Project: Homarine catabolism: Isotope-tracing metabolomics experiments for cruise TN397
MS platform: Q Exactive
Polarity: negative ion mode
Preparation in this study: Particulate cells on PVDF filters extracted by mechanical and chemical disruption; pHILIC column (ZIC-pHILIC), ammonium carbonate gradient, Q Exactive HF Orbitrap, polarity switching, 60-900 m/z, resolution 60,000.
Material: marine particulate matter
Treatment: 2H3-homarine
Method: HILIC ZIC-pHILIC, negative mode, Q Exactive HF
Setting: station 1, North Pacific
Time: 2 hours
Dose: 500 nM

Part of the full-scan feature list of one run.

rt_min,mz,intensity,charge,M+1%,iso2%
7.35,156.0558,1.1e5,-,-,-
7.35,117.0448,1.1e5,-,-,-
7.35,150.0300,1.1e5,-,-,-
7.35,148.0621,9.9e4,-,-,-
7.35,147.0303,9.9e4,-,-,-
7.35,183.0671,9.8e4,-,-,-
7.35,204.0886,9.7e4,-,-,-
7.35,203.0934,9.7e4,-,-,-
7.35,188.0573,9.6e4,-,-,-
7.35,115.0291,9.4e4,-,-,-
7.35,193.0727,9.0e4,-,-,-
7.35,137.0711,8.8e4,-,-,-
7.35,239.1056,8.8e4,-,-,-
7.35,119.0478,8.3e4,-,-,-
7.35,196.0625,8.3e4,-,-,-
7.35,142.0401,7.9e4,-,-,-
7.35,119.0348,7.7e4,-,-,-
7.35,110.0713,7.7e4,-,-,-
7.35,255.1000,7.4e4,-,-,-
7.35,151.0504,7.1e4,-,-,-
7.35,191.0569,6.9e4,-,-,-
7.35,93.0447,6.8e4,-,-,-
7.35,125.0710,6.8e4,-,-,-
7.35,176.0572,6.3e4,-,-,-
7.35,93.0192,5.2e4,-,-,-
7.35,99.0553,5.0e4,-,-,-
7.35,126.0663,4.0e4,-,-,-
7.37,115.0503,4.6e4,-,-,-
7.38,155.0011,7.9e4,-,-,-
7.38,293.1765,5.0e4,-,-,-
7.38,228.0698,4.2e4,-,-,-
7.38,238.1276,4.2e4,-,-,-
7.38,96.0192,3.8e4,-,-,-
7.40,72.0079,7.5e4,-,-,-
7.40,154.0613,5.5e4,-,-,-
7.41,168.0495,1.4e5,-,-,-
7.41,84.0443,3.8e4,-,-,-
7.43,283.6373,4.7e4,-,-,-
7.43,211.9120,4.0e4,-,-,-
7.44,79.9562,5.9e4,-,-,-
7.44,94.0035,4.5e4,-,-,-
7.46,146.0239,3.8e4,-,-,-
7.47,162.0414,2.1e5,-,-,-
7.47,130.0864,7.1e4,-,-,-
7.47,194.9394,3.7e4,-,-,-
7.49,235.9535,9.5e4,-,-,-
7.49,171.1384,7.3e4,-,-,-
7.49,199.1700,5.8e4,-,-,-
7.50,214.0804,9.6e4,-,-,-
7.50,157.0114,5.7e4,-,-,-
7.50,151.0392,4.8e4,-,-,-
7.50,126.0300,4.4e4,-,-,-
7.50,188.0573,4.4e4,-,-,-
7.53,77.9685,6.0e4,-,-,-
7.53,337.9064,4.2e4,-,-,-
7.55,239.1130,4.3e4,-,-,-
7.56,471.9435,8.4e4,-,-,-
7.56,114.9352,7.4e4,-,-,-
7.56,178.0616,6.2e4,-,-,-
7.56,100.0029,5.7e4,-,-,-
7.56,142.0402,5.3e4,-,-,-
7.58,135.0667,2.1e5,-,-,-
7.58,198.0781,1.7e5,-,-,-
7.58,200.0938,1.7e5,-,-,-
7.58,161.0461,1.6e5,-,-,-
7.58,225.0892,1.6e5,-,-,-
7.58,184.0623,1.5e5,-,-,-
7.58,94.0036,9.1e4,-,-,-
7.58,179.0569,8.7e4,-,-,-
7.58,191.0570,6.3e4,-,-,-
7.58,201.0890,5.8e4,-,-,-
7.58,199.0734,5.7e4,-,-,-
7.60,120.0193,6.8e4,-,-,-
7.60,164.0346,3.7e4,-,-,-
7.61,61.0031,1.1e5,-,-,-
7.61,117.9276,3.8e4,-,-,-
7.63,228.0889,4.5e4,-,-,-
7.63,129.0296,3.7e4,-,-,-
7.64,79.0290,4.2e4,-,-,-
7.67,82.9598,5.9e4,-,-,-
7.69,170.9962,1.1e5,-,-,-
7.69,417.2289,6.3e4,-,-,-
7.69,173.9569,5.5e4,-,-,-
7.70,101.0597,2.4e5,-,-,-
7.70,208.1101,2.0e5,-,-,-
7.70,154.9466,1.4e5,-,-,-
7.70,95.9750,9.4e4,-,-,-
7.70,194.9055,6.6e4,-,-,-
7.70,239.1400,5.4e4,-,-,-
7.70,144.9745,4.4e4,-,-,-
7.70,199.1701,4.4e4,-,-,-
7.72,102.0550,1.9e5,-,-,-
7.72,180.0522,8.9e4,-,-,-
7.72,302.0007,6.5e4,-,-,-
7.72,85.0396,5.3e4,-,-,-
7.72,134.0463,4.2e4,-,-,-
7.73,172.0622,2.8e5,-,-,-
7.73,146.0715,2.5e5,-,-,-
7.73,200.0938,2.2e5,-,-,-
7.73,119.0240,1.7e5,-,-,-
7.73,158.0464,1.7e5,-,-,-
7.73,155.0357,1.1e5,-,-,-
7.73,213.0890,9.3e4,-,-,-
7.73,146.0458,6.7e4,-,-,-
7.73,122.0714,4.6e4,-,-,-
7.75,61.0175,4.0e5,-,-,-
7.80,76.9868,3.1e5,-,-,-
7.80,198.0782,2.0e5,-,-,-
7.80,200.0938,1.9e5,-,-,-
7.80,184.0624,1.4e5,-,-,-
7.80,117.0193,1.3e5,-,-,-
7.80,190.0729,1.3e5,-,-,-
7.80,178.0616,9.8e4,-,-,-
7.80,158.0716,7.6e4,-,-,-
7.80,164.0459,7.3e4,-,-,-
7.80,137.0460,7.1e4,-,-,-
7.80,210.0784,7.0e4,-,-,-
7.80,61.0368,7.0e4,-,-,-
7.80,191.0570,6.8e4,-,-,-
7.80,112.0142,5.9e4,-,-,-
7.80,77.9684,5.7e4,-,-,-
7.81,208.6120,7.9e4,-,-,-
7.81,109.0509,5.6e4,-,-,-
7.83,214.0802,9.6e4,-,-,-
7.84,129.0547,4.7e4,-,-,-
7.84,239.1128,4.4e4,-,-,-
7.86,332.8597,4.4e4,-,-,-
7.86,93.0003,3.7e4,-,-,-
7.87,471.9430,7.2e4,-,-,-
7.87,139.9372,3.9e4,-,-,-
7.90,61.0053,9.7e4,-,-,-
7.90,78.9657,4.8e4,-,-,-
7.90,164.0347,4.7e4,-,-,-
7.95,85.0396,5.1e4,-,-,-
7.96,61.0271,9.3e4,-,-,-
7.99,131.0354,4.0e5,-,-,-
7.99,134.0714,1.7e5,-,-,-
7.99,160.0621,9.4e4,-,-,-
7.99,117.0191,8.3e4,-,-,-
7.99,200.0938,7.8e4,-,-,-
7.99,158.0464,7.8e4,-,-,-
7.99,187.0619,7.7e4,-,-,-
7.99,201.0779,5.7e4,-,-,-
7.99,174.0665,5.0e4,-,-,-
7.99,124.0194,4.9e4,-,-,-
8.01,76.0028,1.1e5,-,-,-
8.01,215.0999,8.4e4,-,-,-
8.01,164.0459,6.5e4,-,-,-
8.02,301.6833,7.7e4,-,-,-
8.02,80.0107,5.5e4,-,-,-
8.02,123.0189,5.5e4,-,-,-
8.04,116.0707,1.6e5,-,-,-
8.04,197.9953,9.7e4,-,-,-
8.05,178.0715,2.1e5,-,-,-
8.05,100.0029,5.2e4,-,-,-
8.07,61.0268,9.9e4,-,-,-
8.07,356.8759,5.9e4,-,-,-
8.08,63.9994,1.1e5,-,-,-
8.10,182.8244,3.8e5,-,-,-
8.10,180.8264,1.9e5,-,-,-
8.10,61.0027,1.5e5,-,-,-
8.10,277.9223,7.7e4,-,-,-
8.10,78.9304,6.0e4,-,-,-
8.13,184.8224,1.8e5,-,-,-
8.13,220.8939,5.8e4,-,-,-
8.14,190.0728,6.4e4,-,-,-
8.14,226.9325,6.0e4,-,-,-
8.16,61.0360,1.3e5,-,-,-
8.16,138.0300,8.0e4,-,-,-
8.16,292.0049,7.6e4,-,-,-
8.16,73.0157,7.0e4,-,-,-
8.17,160.8423,1.7e5,-,-,-
8.17,162.8403,9.6e4,-,-,-
8.19,78.9047,8.5e4,-,-,-
8.21,80.9022,1.0e5,-,-,-
8.21,78.9308,8.9e4,-,-,-
8.21,72.9919,8.0e4,-,-,-
8.21,180.0777,5.1e4,-,-,-
8.22,178.8436,3.7e5,-,-,-
8.22,260.7409,1.3e5,-,-,-
8.22,267.0740,7.5e4,-,-,-
8.22,358.8738,5.9e4,-,-,-
8.24,180.8415,3.8e5,-,-,-
8.24,158.8443,1.0e5,-,-,-
8.24,253.8839,6.6e4,-,-,-
8.25,61.1149,2.6e5,-,-,-
8.25,96.0080,9.3e4,-,-,-
8.27,262.7388,2.9e5,-,-,-
8.27,266.7346,1.6e5,-,-,-
8.27,174.9061,9.3e4,-,-,-
8.29,264.7368,2.9e5,-,-,-
8.29,61.0031,1.5e5,-,-,-
8.29,214.0806,1.4e5,-,-,-
8.29,173.0462,1.0e5,-,-,-
8.29,157.0116,7.4e4,-,-,-
8.30,301.8888,2.5e5,-,-,-
8.33,61.9982,1.4e5,-,-,-
8.33,80.9292,9.5e4,-,-,-
8.33,88.0029,8.6e4,-,-,-
8.35,90.0087,4.1e5,-,-,-
8.35,200.0938,2.8e5,-,-,-
8.35,91.0210,2.6e5,-,-,-
8.35,121.0285,2.1e5,-,-,-
8.35,96.9838,1.1e5,-,-,-
8.35,96.9590,5.9e4,-,-,-
8.37,175.0619,3.8e5,-,-,-
8.37,159.0669,3.7e5,-,-,-
8.37,108.0193,3.3e5,-,-,-
8.37,97.0396,3.2e5,-,-,-
8.37,108.0557,3.1e5,-,-,-
8.37,162.0666,3.1e5,-,-,-
8.37,186.0781,3.1e5,-,-,-
8.37,134.0715,2.8e5,-,-,-
8.37,76.9869,2.7e5,-,-,-
8.37,96.0556,2.4e5,-,-,-
8.37,69.0083,2.1e5,-,-,-
8.37,158.0465,1.6e5,-,-,-
8.37,184.0624,1.6e5,-,-,-
8.37,125.0347,1.6e5,-,-,-
8.37,76.0029,1.0e5,-,-,-
8.37,138.0188,8.7e4,-,-,-
8.37,127.0503,8.5e4,-,-,-
8.37,129.0548,7.0e4,-,-,-
8.37,226.9301,5.4e4,-,-,-
8.38,135.0667,3.5e5,-,-,-
8.38,177.0777,2.7e5,-,-,-
8.38,160.0621,2.6e5,-,-,-
8.38,149.0461,2.2e5,-,-,-
8.38,94.0400,1.6e5,-,-,-
8.38,178.0617,1.6e5,-,-,-
8.38,112.0397,1.5e5,-,-,-
8.38,84.0192,1.3e5,-,-,-
8.38,137.0461,1.1e5,-,-,-
8.38,188.0574,1.1e5,-,-,-
8.38,164.0459,1.1e5,-,-,-
8.38,99.0553,1.1e5,-,-,-
8.38,162.0778,9.6e4,-,-,-
8.38,61.0040,9.4e4,-,-,-
8.38,178.0727,9.1e4,-,-,-
8.38,290.0073,8.8e4,-,-,-
8.38,115.0503,7.2e4,-,-,-
8.38,95.0603,6.5e4,-,-,-
8.40,124.0137,6.1e4,-,-,-
8.41,177.8689,6.1e4,-,-,-
8.43,93.0083,2.9e5,-,-,-
8.43,172.0623,2.7e5,-,-,-
8.43,144.0559,2.6e5,-,-,-
8.43,65.9974,2.6e5,-,-,-
8.43,146.0715,2.5e5,-,-,-
8.43,121.0398,2.4e5,-,-,-
8.43,189.0777,2.4e5,-,-,-
8.43,173.0826,2.4e5,-,-,-
8.43,116.0244,2.2e5,-,-,-
8.43,96.9106,2.1e5,-,-,-
8.43,198.0783,2.1e5,-,-,-
8.43,225.0894,2.1e5,-,-,-
8.43,133.0398,1.8e5,-,-,-
8.43,119.0241,1.7e5,-,-,-
8.43,160.0509,1.7e5,-,-,-
8.43,94.9127,1.6e5,-,-,-
8.43,161.0461,1.6e5,-,-,-
8.43,161.0826,1.5e5,-,-,-
8.43,133.0591,1.5e5,-,-,-
8.43,190.0731,1.5e5,-,-,-
8.43,104.0243,1.5e5,-,-,-
8.43,155.0012,1.5e5,-,-,-
8.43,119.0605,1.5e5,-,-,-
8.43,185.0827,1.5e5,-,-,-
8.43,135.0554,1.4e5,-,-,-
8.43,137.0347,1.4e5,-,-,-
8.43,165.0775,1.4e5,-,-,-
8.43,187.0620,1.3e5,-,-,-
8.43,164.0823,1.3e5,-,-,-
8.43,201.0780,1.2e5,-,-,-
8.43,120.0193,1.1e5,-,-,-
8.43,140.0457,1.1e5,-,-,-
8.43,135.0303,1.1e5,-,-,-
8.43,239.1059,1.0e5,-,-,-
8.43,183.0672,1.0e5,-,-,-
8.43,191.0935,1.0e5,-,-,-
8.43,203.0935,9.1e4,-,-,-
8.43,110.0237,8.8e4,-,-,-
8.43,213.0883,7.8e4,-,-,-
8.43,301.6834,7.6e4,-,-,-
8.43,169.0513,7.1e4,-,-,-
8.43,242.1040,5.8e4,-,-,-
8.44,80.9024,6.8e4,-,-,-
8.47,256.8791,7.2e4,-,-,-
8.47,91.0389,5.4e4,-,-,-
8.49,255.8818,7.4e4,-,-,-
8.49,123.9683,5.8e4,-,-,-
8.50,214.0807,1.1e5,-,-,-
8.50,73.0158,6.8e4,-,-,-
8.52,61.0360,9.3e4,-,-,-
8.52,156.0560,6.0e4,-,-,-
8.54,303.8868,1.8e5,-,-,-
8.54,218.8960,1.0e5,-,-,-
8.54,256.2365,7.8e4,-,-,-
8.54,136.0395,6.0e4,-,-,-
8.54,305.6795,5.2e4,-,-,-
8.55,303.6815,1.0e5,-,-,-
8.55,292.0051,9.7e4,-,-,-
8.55,71.0127,7.2e4,-,-,-
8.55,253.8837,6.7e4,-,-,-
8.55,228.0700,5.7e4,-,-,-
8.55,226.9287,5.3e4,-,-,-
8.57,100.9845,1.3e5,-,-,-
8.57,176.9041,1.1e5,-,-,-
8.57,171.1384,6.7e4,-,-,-
8.57,358.8738,6.6e4,-,-,-
8.58,96.9763,4.4e5,-,-,-
8.58,61.0272,8.5e4,-,-,-
8.58,87.0189,6.4e4,-,-,-
8.61,330.8619,7.3e4,-,-,-
8.63,356.8759,6.5e4,-,-,-
8.64,471.9434,7.9e4,-,-,-
8.64,127.0503,7.1e4,-,-,-
8.64,284.2680,6.7e4,-,-,-
8.64,84.0273,6.5e4,-,-,-
8.64,78.9545,4.7e4,-,-,-
8.67,158.0465,7.8e4,-,-,-
8.67,155.0356,7.8e4,-,-,-
8.67,120.0193,6.6e4,-,-,-
8.67,112.0142,5.9e4,-,-,-
8.67,129.0549,5.8e4,-,-,-
8.67,94.0036,5.2e4,-,-,-
8.69,332.8599,7.4e4,-,-,-
8.71,214.0808,1.3e5,-,-,-
8.71,165.0187,6.4e4,-,-,-
8.71,78.9657,5.4e4,-,-,-
8.71,116.0707,5.1e4,-,-,-
8.72,94.0400,6.4e4,-,-,-
8.72,164.0822,6.0e4,-,-,-
8.72,110.0237,5.9e4,-,-,-
8.72,158.0716,4.8e4,-,-,-
8.74,147.0668,2.9e5,-,-,-
8.74,175.0619,2.7e5,-,-,-
8.74,74.9927,2.5e5,-,-,-
8.74,172.0622,2.1e5,-,-,-
8.74,90.9702,1.7e5,-,-,-
8.74,135.0668,1.6e5,-,-,-
8.74,177.0776,1.5e5,-,-,-
8.74,146.0715,1.5e5,-,-,-
8.74,200.0939,1.3e5,-,-,-
8.74,178.0615,1.2e5,-,-,-
8.74,216.0891,1.1e5,-,-,-
8.74,225.0893,1.1e5,-,-,-
8.74,179.0569,1.0e5,-,-,-
8.74,184.0624,9.9e4,-,-,-
8.74,190.0729,9.3e4,-,-,-
8.74,160.0509,9.3e4,-,-,-
8.74,185.0826,8.3e4,-,-,-
8.74,191.0933,7.2e4,-,-,-
8.74,183.0671,6.7e4,-,-,-
8.74,137.0460,6.6e4,-,-,-
8.74,201.0779,6.2e4,-,-,-
8.74,95.0603,5.8e4,-,-,-
8.74,139.0505,5.8e4,-,-,-
8.74,123.0190,5.7e4,-,-,-
8.74,61.0092,5.2e4,-,-,-
8.74,151.0506,4.8e4,-,-,-
8.74,200.0575,4.6e4,-,-,-
8.74,122.0714,4.5e4,-,-,-
8.74,146.0545,4.5e4,-,-,-
8.75,123.0554,3.0e5,-,-,-
8.75,172.9573,2.1e5,-,-,-
8.75,104.0243,1.0e5,-,-,-
8.75,72.9919,9.7e4,-,-,-
8.75,173.0462,8.5e4,-,-,-
8.75,61.0368,7.6e4,-,-,-
8.75,135.0303,7.6e4,-,-,-
8.75,188.0934,6.9e4,-,-,-
8.75,204.0885,6.2e4,-,-,-
8.75,154.9466,5.0e4,-,-,-
8.75,116.0343,4.8e4,-,-,-
8.75,239.1064,4.5e4,-,-,-
8.75,239.1131,4.1e4,-,-,-
8.77,228.0700,4.9e4,-,-,-
8.78,180.0522,8.7e4,-,-,-
8.78,283.6373,3.8e4,-,-,-
8.80,112.0394,4.9e4,-,-,-
8.81,129.0548,5.0e4,-,-,-
8.81,134.9596,4.7e4,-,-,-
8.83,77.9685,6.5e4,-,-,-
8.83,101.0346,5.6e4,-,-,-
8.84,61.1149,2.2e5,-,-,-
8.89,183.0671,5.6e4,-,-,-
8.89,160.0972,4.9e4,-,-,-
8.89,124.0124,3.7e4,-,-,-
8.92,99.0189,1.8e5,-,-,-
8.92,115.0502,4.4e4,-,-,-
8.93,228.0891,4.4e4,-,-,-
8.95,61.0014,3.1e5,-,-,-
8.95,138.8744,1.0e5,-,-,-
8.95,132.8992,5.1e4,-,-,-
8.95,256.8792,3.9e4,-,-,-
8.98,135.9701,7.3e4,-,-,-
8.98,188.0933,4.6e4,-,-,-
9.00,216.0889,7.6e4,-,-,-
9.00,148.0621,6.0e4,-,-,-
